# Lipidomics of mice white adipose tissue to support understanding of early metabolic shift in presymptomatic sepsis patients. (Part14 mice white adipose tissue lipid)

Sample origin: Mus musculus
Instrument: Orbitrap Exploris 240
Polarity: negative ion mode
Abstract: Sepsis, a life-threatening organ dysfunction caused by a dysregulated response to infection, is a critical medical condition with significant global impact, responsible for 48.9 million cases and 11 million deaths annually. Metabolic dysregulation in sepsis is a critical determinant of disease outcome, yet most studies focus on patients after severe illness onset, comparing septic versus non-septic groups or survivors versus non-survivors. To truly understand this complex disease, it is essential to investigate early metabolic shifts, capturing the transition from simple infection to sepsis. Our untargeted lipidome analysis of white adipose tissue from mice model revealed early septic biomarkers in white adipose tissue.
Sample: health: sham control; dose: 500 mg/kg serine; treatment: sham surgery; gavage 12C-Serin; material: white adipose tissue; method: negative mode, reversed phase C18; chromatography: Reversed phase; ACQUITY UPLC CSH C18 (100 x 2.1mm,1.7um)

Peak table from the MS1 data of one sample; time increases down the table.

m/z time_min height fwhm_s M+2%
361.929 0.80 2.0e5 7 -
390.943 0.80 1.1e5 5 -
388.927 0.80 1.0e5 5 -
572.011 0.81 2.0e5 3 -
632.817 0.81 1.2e5 20 -
371.065 0.82 5.1e5 5 18
622.052 0.82 4.2e5 3 -
469.021 0.82 2.6e5 3 -
283.066 0.82 2.4e5 3 -
234.761 0.82 2.2e5 83 -
487.993 0.83 5.8e5 6 -
413.924 0.83 5.7e5 4 -
401.992 0.83 5.4e5 3 -
415.086 0.83 5.2e5 3 -
451.016 0.83 5.1e5 3 -
391.964 0.83 4.9e5 3 60
403.895 0.83 4.7e5 4 -
285.065 0.83 4.5e5 3 -
417.046 0.83 4.0e5 3 -
612.023 0.83 3.8e5 3 -
469.941 0.83 3.5e5 4 -
407.933 0.83 3.4e5 4 -
607.986 0.83 2.9e5 3 -
417.961 0.83 2.8e5 6 -
434.011 0.83 2.7e5 3 -
682.055 0.83 2.6e5 5 39
459.912 0.83 2.2e5 4 -
444.040 0.83 2.2e5 4 -
445.041 0.83 1.9e5 4 -
432.936 0.83 1.7e5 4 -
461.909 0.83 1.6e5 4 -
367.987 0.83 1.6e5 3 -
423.982 0.83 1.0e5 3 -
436.008 0.83 1.0e5 3 -
416.049 0.83 8.2e4 3 -
397.905 0.83 7.6e4 3 -
540.115 0.84 5.5e5 3 -
511.162 0.84 4.4e5 3 -
418.894 0.84 9.1e4 32 -
336.025 0.85 6.8e5 3 -
530.086 0.85 6.8e5 3 -
459.040 0.85 6.2e5 7 26
327.993 0.85 5.9e5 3 -
532.083 0.85 4.4e5 3 -
346.053 0.85 3.2e5 2 -
232.764 0.85 2.7e5 83 -
494.108 0.85 1.9e5 5 -
309.174 0.87 3.6e5 3 -
338.022 0.87 2.1e5 3 -
480.963 0.87 1.6e5 7 -
361.973 0.87 8.5e4 3 -
568.128 0.88 4.9e5 3 -
623.108 0.88 3.8e5 2 -
299.026 0.88 3.6e5 5 -
606.056 0.89 6.8e5 3 39
456.005 0.89 6.1e5 3 -
507.983 0.89 5.5e5 3 19
497.954 0.89 5.3e5 4 44
525.988 0.89 4.1e5 4 15
515.959 0.89 3.7e5 3 -
497.034 0.89 3.5e5 4 -
716.053 0.89 3.0e5 3 -
678.080 0.89 2.5e5 3 -
401.052 0.89 2.4e5 3 58
718.050 0.89 2.4e5 2 -
474.991 0.89 2.2e5 4 -
421.227 0.89 2.2e5 3 -
479.030 0.89 2.0e5 4 -
651.122 0.89 2.0e5 3 -
464.962 0.89 2.0e5 3 -
491.979 0.89 1.7e5 3 51
472.054 0.89 1.6e5 3 -
489.829 0.89 1.3e5 81 -
298.047 0.89 1.1e5 2 -
517.957 0.89 1.1e5 3 -
502.007 0.89 9.5e4 7 -
654.807 0.89 8.8e4 9 -
550.030 0.89 8.8e4 5 -
201.802 0.89 7.6e4 14 -
470.978 0.90 6.2e5 4 24
460.949 0.90 4.8e5 4 37
473.054 0.90 3.5e5 4 -
740.042 0.90 2.6e5 2 -
445.059 0.90 1.7e5 3 -
697.128 0.90 1.6e5 3 -
396.001 0.90 1.6e5 3 -
446.846 0.90 9.1e4 5 -
489.014 0.91 3.9e5 3 -
353.200 0.91 2.2e5 3 -
535.020 0.91 1.9e5 3 -
497.910 0.91 1.9e5 3 -
499.907 0.91 1.7e5 3 -
592.077 0.91 1.1e5 9 -
507.939 0.92 1.8e5 3 -
592.041 0.92 1.2e5 3 -
427.921 0.93 2.5e5 3 -
431.961 0.93 1.8e5 3 -
456.963 0.93 1.4e5 3 -
211.010 0.93 1.1e5 3 -
210.012 0.93 1.1e5 3 -
